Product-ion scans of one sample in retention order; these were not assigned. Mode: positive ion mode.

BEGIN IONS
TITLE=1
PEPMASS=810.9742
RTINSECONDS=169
188.0909 100
170.0800 57
138.0542 35
218.0658 26
421.1467 25
608.2252 22
128.0699 18
405.1489 13
204.0853 12
168.0645 12
189.0951 11
423.1592 9
236.0739 9
609.2355 8
END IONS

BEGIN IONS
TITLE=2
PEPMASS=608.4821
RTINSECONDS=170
138.0538 100
170.0802 99
188.0914 96
128.0708 42
126.0534 29
218.0634 22
168.0640 20
204.0848 16
146.0793 14
200.0531 11
189.0945 11
186.0742 9
171.0829 8
139.0593 7
END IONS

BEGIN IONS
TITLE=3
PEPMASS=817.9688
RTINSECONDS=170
188.0923 100
138.0535 64
170.0806 49
630.2134 46
128.0704 30
218.0658 29
608.2292 28
168.0644 24
421.1413 19
204.0869 18
443.1248 17
609.2314 14
226.0691 13
631.2131 12
END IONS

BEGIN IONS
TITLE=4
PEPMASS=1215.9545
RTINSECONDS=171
188.0912 100
608.2307 90
170.0811 49
421.1445 34
405.1492 32
609.2318 19
218.0649 19
138.0535 11
128.0690 11
204.0863 11
423.1572 10
126.0537 10
422.1478 8
168.0630 6
END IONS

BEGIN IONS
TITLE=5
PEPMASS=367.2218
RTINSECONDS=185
367.2228 100
150.1133 10
249.1601 9
191.1508 6
164.1303 5
349.2217 4
129.0993 4
205.1686 4
END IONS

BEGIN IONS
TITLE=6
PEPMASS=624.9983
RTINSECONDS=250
622.0283 100
623.0300 18
540.0040 13
477.9892 5
558.0157 4
455.9876 2
475.9935 2
393.9688 2
END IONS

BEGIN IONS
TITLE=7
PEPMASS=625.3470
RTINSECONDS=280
622.0291 100
623.0319 28
540.0057 12
477.9896 5
558.0156 4
393.9701 3
475.9940 3
541.0074 2
455.9869 2
413.9764 2
END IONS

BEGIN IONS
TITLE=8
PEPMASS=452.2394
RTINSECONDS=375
376.1964 100
452.2432 39
377.1973 28
309.2437 16
404.1887 11
378.1963 11
320.1294 7
405.1961 5
266.0505 5
308.1292 5
END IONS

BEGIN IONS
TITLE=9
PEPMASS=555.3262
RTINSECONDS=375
555.3250 100
298.1624 66
280.1508 24
468.2942 14
537.3071 7
299.1661 6
437.1978 5
END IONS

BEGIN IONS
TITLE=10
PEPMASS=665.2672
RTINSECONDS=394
485.2038 100
286.9891 66
665.2656 46
486.2096 25
487.2111 7
622.0297 6
430.1993 4
END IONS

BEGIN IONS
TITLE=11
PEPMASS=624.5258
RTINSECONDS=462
622.0291 100
323.2546 11
540.0058 11
558.0171 5
477.9899 4
475.9948 3
393.9720 2
455.9878 2
END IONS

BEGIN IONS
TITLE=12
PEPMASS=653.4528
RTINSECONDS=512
349.2116 100
325.2097 30
350.2137 24
353.2627 7
326.2129 5
651.4364 4
END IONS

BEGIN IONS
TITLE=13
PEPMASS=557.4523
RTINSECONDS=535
301.2109 100
302.2131 19
END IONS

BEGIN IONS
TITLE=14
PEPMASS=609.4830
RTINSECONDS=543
327.2271 100
328.2315 19
466.4610 11
467.4651 5
329.2350 4
END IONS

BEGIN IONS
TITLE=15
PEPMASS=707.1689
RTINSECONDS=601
707.1699 100
563.4947 2
184.0718 2
END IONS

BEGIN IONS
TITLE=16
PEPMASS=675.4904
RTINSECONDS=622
675.4943 100
673.5031 12
433.2634 9
588.4667 8
184.0724 7
533.4559 5
200.9518 4
434.2706 3
657.4705 3
589.4754 3
641.4946 3
346.2354 3
415.2555 2
284.8127 2
END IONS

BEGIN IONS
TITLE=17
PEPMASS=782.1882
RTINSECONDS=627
782.1907 100
184.0724 87
216.9197 14
226.9491 6
END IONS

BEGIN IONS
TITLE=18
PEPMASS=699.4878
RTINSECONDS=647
699.4902 100
669.4784 40
670.4819 18
427.2543 12
457.2620 6
671.4827 5
287.2003 4
554.4446 3
369.2531 3
226.9553 3
637.4792 3
629.4769 3
458.2654 2
END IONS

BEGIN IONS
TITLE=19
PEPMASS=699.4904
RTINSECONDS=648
699.4883 100
669.4807 67
670.4855 16
427.2523 15
457.2665 14
287.1942 11
226.9527 7
554.4512 7
671.4930 4
629.4740 4
158.9644 3
373.2812 3
END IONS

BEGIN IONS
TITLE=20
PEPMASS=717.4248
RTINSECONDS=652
497.2795 100
717.4243 22
498.2845 22
216.9208 9
226.9508 7
660.5326 6
184.0732 6
659.5195 6
END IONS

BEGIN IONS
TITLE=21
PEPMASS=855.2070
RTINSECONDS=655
855.2087 100
620.4337 6
356.0723 3
355.0702 3
621.4469 3
559.4333 3
216.9202 3
357.0663 2
225.0411 2
218.9206 2
END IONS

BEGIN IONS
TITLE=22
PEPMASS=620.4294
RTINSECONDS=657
620.4305 100
540.0090 26
477.9923 7
558.0182 7
413.9781 6
455.9901 6
475.9933 5
393.9731 4
415.9716 3
216.9224 3
457.9709 2
351.9590 2
618.4062 2
541.0089 2
END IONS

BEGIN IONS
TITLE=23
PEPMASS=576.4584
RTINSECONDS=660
576.4608 100
334.2365 8
END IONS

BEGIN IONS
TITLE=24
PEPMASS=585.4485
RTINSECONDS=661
585.4517 100
END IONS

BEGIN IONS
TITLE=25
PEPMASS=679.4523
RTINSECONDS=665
611.4655 100
612.4705 44
613.4696 15
620.4299 15
621.4324 6
90.9756 5
677.5090 5
679.4485 5
622.4312 4
218.9184 4
END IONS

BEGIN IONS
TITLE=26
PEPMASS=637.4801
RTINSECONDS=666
637.4797 100
635.4095 3
END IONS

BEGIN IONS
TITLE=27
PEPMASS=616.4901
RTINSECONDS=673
616.4934 100
373.2810 10
540.0074 9
613.4545 9
348.2548 8
614.4641 8
90.9760 6
216.9221 5
226.9516 5
558.0160 5
374.2867 5
END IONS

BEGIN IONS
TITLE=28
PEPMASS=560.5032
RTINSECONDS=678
560.5033 100
158.9661 2
END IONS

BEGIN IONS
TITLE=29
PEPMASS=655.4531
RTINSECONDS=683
587.4651 100
588.4703 56
589.4738 8
90.9754 3
END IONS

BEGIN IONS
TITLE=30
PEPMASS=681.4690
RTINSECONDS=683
613.4803 100
614.4833 39
615.4862 11
END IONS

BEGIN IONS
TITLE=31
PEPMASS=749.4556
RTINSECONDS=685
613.4804 100
614.4843 49
615.4895 13
90.9769 2
END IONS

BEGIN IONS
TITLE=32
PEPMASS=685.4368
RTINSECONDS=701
685.4355 100
END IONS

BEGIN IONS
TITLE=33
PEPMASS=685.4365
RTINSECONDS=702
685.4362 100
END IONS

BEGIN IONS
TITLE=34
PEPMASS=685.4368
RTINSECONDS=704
685.4364 100
END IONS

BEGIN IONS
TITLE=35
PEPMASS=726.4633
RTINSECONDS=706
685.4359 100
686.4399 48
687.4424 11
END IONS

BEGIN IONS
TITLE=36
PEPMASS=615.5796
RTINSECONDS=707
615.5793 100
613.5586 3
END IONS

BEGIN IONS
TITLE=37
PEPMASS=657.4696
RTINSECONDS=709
589.4802 100
590.4827 43
591.4863 12
90.9762 4
END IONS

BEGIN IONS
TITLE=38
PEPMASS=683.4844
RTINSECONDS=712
615.4962 100
616.5012 47
617.5040 9
90.9750 2
END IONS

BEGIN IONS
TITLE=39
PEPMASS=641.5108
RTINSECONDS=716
641.5140 100
311.2947 3
639.6141 3
END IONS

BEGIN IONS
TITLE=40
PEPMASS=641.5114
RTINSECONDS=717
641.5123 100
312.2910 1
END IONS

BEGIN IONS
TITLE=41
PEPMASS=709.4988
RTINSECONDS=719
641.5128 100
642.5150 46
643.5190 10
706.1406 2
END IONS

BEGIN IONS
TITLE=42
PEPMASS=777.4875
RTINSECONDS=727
641.5106 100
642.5144 41
643.5190 12
339.2899 5
640.5638 5
END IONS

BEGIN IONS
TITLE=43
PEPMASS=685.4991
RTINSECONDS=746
617.5139 100
618.5169 58
619.5140 12
90.9756 8
END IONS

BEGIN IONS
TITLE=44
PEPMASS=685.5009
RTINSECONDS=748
617.5122 100
618.5137 42
619.5236 12
90.9765 2
END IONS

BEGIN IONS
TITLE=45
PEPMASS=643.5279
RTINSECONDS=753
643.5245 100
643.6002 5
END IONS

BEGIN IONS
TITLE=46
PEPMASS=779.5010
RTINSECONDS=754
643.5259 100
644.5307 40
645.5364 15
90.9753 5
END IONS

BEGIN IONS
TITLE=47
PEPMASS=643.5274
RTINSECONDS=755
643.5271 100
END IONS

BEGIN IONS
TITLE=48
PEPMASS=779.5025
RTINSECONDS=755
643.5265 100
644.5297 56
645.5319 13
90.9758 4
END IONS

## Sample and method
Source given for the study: food metagenome
Instrument: maXis
Material: food and beverage
Extract: ethanol
Method: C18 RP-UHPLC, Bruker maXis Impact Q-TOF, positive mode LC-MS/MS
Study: Global Foodomics dataset 3500
